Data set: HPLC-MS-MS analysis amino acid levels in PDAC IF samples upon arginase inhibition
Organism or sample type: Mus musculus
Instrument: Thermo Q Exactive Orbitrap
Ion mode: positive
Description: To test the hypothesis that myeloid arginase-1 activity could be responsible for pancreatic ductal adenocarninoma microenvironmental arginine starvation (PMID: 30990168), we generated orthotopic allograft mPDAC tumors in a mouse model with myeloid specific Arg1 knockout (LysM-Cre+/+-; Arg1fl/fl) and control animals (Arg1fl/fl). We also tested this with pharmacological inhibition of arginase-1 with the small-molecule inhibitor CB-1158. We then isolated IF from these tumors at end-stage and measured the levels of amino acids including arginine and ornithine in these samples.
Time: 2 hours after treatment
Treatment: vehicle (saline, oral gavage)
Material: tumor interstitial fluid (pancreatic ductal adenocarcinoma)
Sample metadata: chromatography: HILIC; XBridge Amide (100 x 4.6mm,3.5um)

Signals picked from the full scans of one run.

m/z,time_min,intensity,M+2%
208.1693,3.33,1.0e5,-
457.2831,3.33,8.8e4,-
407.2781,3.33,8.2e4,-
272.2217,3.33,8.1e4,-
424.3045,3.33,7.9e4,-
460.3624,3.33,7.1e4,-
181.1584,3.33,7.0e4,-
245.1745,3.33,7.0e4,-
193.1584,3.33,6.7e4,-
211.1690,3.33,6.0e4,-
383.3293,3.33,5.9e4,-
431.3359,3.33,5.5e4,-
420.4043,3.33,5.5e4,-
149.0230,3.33,5.4e4,-
422.3832,3.33,5.4e4,-
367.3350,3.33,5.0e4,-
441.7869,3.33,4.2e4,-
463.1292,3.33,3.5e4,-
337.3137,3.33,3.4e4,-
444.4033,3.33,3.2e4,-
297.0819,3.33,3.2e4,-
424.2818,3.36,1.6e5,-
360.1799,3.36,1.4e5,-
386.3256,3.36,1.2e5,-
163.0751,3.36,1.2e5,-
364.3416,3.36,9.9e4,-
464.4299,3.36,6.8e4,-
227.1638,3.36,6.2e4,-
434.3831,3.36,4.0e4,-
400.2536,3.38,3.4e5,-
354.3360,3.38,3.2e5,-
457.3029,3.38,2.0e5,-
336.3256,3.38,1.9e5,-
397.2707,3.38,1.9e5,-
494.2062,3.38,1.5e5,-
399.1919,3.38,1.3e5,-
466.4090,3.38,1.1e5,-
330.2090,3.38,9.7e4,-
343.1535,3.38,9.2e4,-
408.3068,3.38,8.3e4,-
467.3128,3.38,8.1e4,-
412.3892,3.38,7.4e4,-
423.3353,3.38,7.1e4,-
448.3626,3.38,6.9e4,-
460.2320,3.38,6.1e4,-
481.2225,3.38,4.7e4,-
427.2348,3.41,5.5e5,-
446.3829,3.41,4.1e5,-
352.3203,3.41,3.9e5,-
422.3106,3.41,3.8e5,-
407.1374,3.41,2.2e5,-
439.2808,3.41,2.0e5,-
336.3102,3.41,2.0e5,-
383.3154,3.41,1.9e5,-
413.1949,3.41,1.9e5,-
457.2451,3.41,1.7e5,-
450.3065,3.41,1.6e5,-
332.1487,3.41,1.5e5,-
409.3198,3.41,1.3e5,-
328.3203,3.41,1.3e5,-
381.2969,3.41,1.3e5,-
421.2323,3.41,1.2e5,-
444.3788,3.41,1.1e5,-
83.0576,3.41,1.0e5,-
429.3564,3.41,9.2e4,-
410.3729,3.41,8.8e4,-
368.3153,3.41,8.2e4,-
485.2886,3.41,8.0e4,-
149.0596,3.41,6.9e4,-
437.1493,3.41,6.8e4,-
65.0192,3.41,6.2e4,-
267.2681,3.41,6.2e4,-
480.4246,3.41,5.8e4,-
422.1855,3.41,5.5e4,-
229.1433,3.41,4.6e4,-
369.1819,3.43,4.2e5,-
409.2800,3.43,2.3e5,-
340.0842,3.43,2.3e5,-
394.3522,3.43,1.9e5,-
392.2533,3.43,1.7e5,-
243.1012,3.43,1.3e5,-
131.0813,3.43,8.2e4,-
452.3361,3.43,8.1e4,-
315.1220,3.43,7.6e4,-
319.2835,3.43,6.3e4,-
299.2575,3.45,4.3e5,-
331.2837,3.45,3.8e5,-
380.3365,3.45,3.6e5,-
401.3251,3.45,2.5e5,-
478.3728,3.45,1.9e5,-
443.2401,3.45,1.8e5,-
300.2608,3.45,1.8e5,-
253.2523,3.45,1.7e5,-
430.2220,3.45,1.6e5,-
326.3049,3.45,1.3e5,-
350.3261,3.45,1.3e5,-
357.1103,3.45,1.2e5,-
98.3200,3.45,1.2e5,-
482.3681,3.45,1.2e5,-
313.2729,3.45,1.1e5,-
353.2679,3.45,1.1e5,-
296.2249,3.45,9.7e4,-
310.2401,3.45,7.2e4,-
91.0540,3.45,7.1e4,-
353.1514,3.45,6.7e4,-
389.0948,3.45,6.4e4,-
299.1484,3.47,5.5e5,-
103.8014,3.47,3.9e5,-
474.4137,3.47,3.8e5,-
468.3888,3.47,3.5e5,-
438.3781,3.47,3.2e5,-
424.3624,3.47,3.2e5,-
489.3172,3.47,2.9e5,-
172.1152,3.47,2.2e5,-
459.3065,3.47,2.0e5,-
413.2664,3.47,1.8e5,-
339.2888,3.47,1.8e5,-
279.1222,3.47,1.8e5,-
388.3412,3.47,1.6e5,-
418.2791,3.47,1.6e5,-
370.3310,3.47,1.5e5,-
134.0962,3.47,1.4e5,-
339.1360,3.47,1.3e5,-
429.2519,3.47,1.3e5,-
407.3008,3.47,1.3e5,-
262.2011,3.47,1.2e5,-
107.0853,3.47,1.2e5,-
429.2264,3.47,1.1e5,-
369.1252,3.47,1.1e5,-
104.0521,3.47,1.1e5,-
198.0522,3.47,1.0e5,-
115.0541,3.47,1.0e5,-
419.1850,3.47,9.6e4,-
423.3082,3.47,9.5e4,-
487.3393,3.47,8.6e4,-
467.1820,3.47,8.4e4,-
97.5789,3.47,7.6e4,-
476.3209,3.47,7.4e4,-
392.3370,3.50,6.8e5,-
123.0551,3.50,5.3e5,-
372.3467,3.50,5.0e5,-
256.2266,3.50,4.9e5,-
327.2523,3.50,4.7e5,-
470.3490,3.50,4.7e5,-
383.2185,3.50,4.6e5,-
133.0644,3.50,4.5e5,-
482.4041,3.50,4.5e5,-
108.0579,3.50,4.4e5,-
469.1610,3.50,4.1e5,-
257.0568,3.50,4.0e5,-
341.3045,3.50,3.8e5,-
267.1222,3.50,3.8e5,-
295.0123,3.50,3.5e5,-
448.3368,3.50,3.5e5,-
367.2450,3.50,2.8e5,-
431.9216,3.50,2.6e5,-
397.2922,3.50,2.6e5,-
356.3509,3.50,2.5e5,-
176.1067,3.50,2.4e5,-
346.3309,3.50,2.4e5,-
118.0649,3.50,2.4e5,-
440.3568,3.50,2.4e5,-
396.3306,3.50,2.3e5,-
371.2787,3.50,2.2e5,-
376.3036,3.50,2.1e5,-
298.0830,3.50,2.1e5,-
308.2789,3.50,2.1e5,-
352.3053,3.50,2.0e5,-
263.1275,3.50,2.0e5,-
408.3681,3.50,1.9e5,-
308.2215,3.50,1.9e5,-
484.3830,3.50,1.9e5,-
165.0755,3.50,1.8e5,-
113.2902,3.50,1.8e5,-
345.2631,3.50,1.7e5,-
417.2603,3.50,1.7e5,-
117.0697,3.50,1.7e5,-
496.4193,3.50,1.6e5,-
132.0806,3.50,1.6e5,-
279.0388,3.50,1.4e5,-
443.2767,3.50,1.3e5,-
300.2893,3.50,1.3e5,-
452.8296,3.50,1.3e5,-
118.3145,3.50,1.3e5,-
388.3046,3.50,1.2e5,-
427.3021,3.50,1.2e5,-
460.2686,3.50,1.2e5,-
461.2864,3.50,1.2e5,-
108.3087,3.50,1.1e5,-
458.3462,3.50,1.0e5,-
147.0649,3.50,1.0e5,-
277.1066,3.50,1.0e5,-
316.2843,3.50,9.9e4,-
453.4969,3.50,9.5e4,-
344.3158,3.50,8.3e4,-
348.2735,3.50,8.0e4,-
429.1904,3.50,7.8e4,-
129.0544,3.50,7.3e4,-
105.0691,3.50,7.1e4,-
374.3621,3.50,6.3e4,-
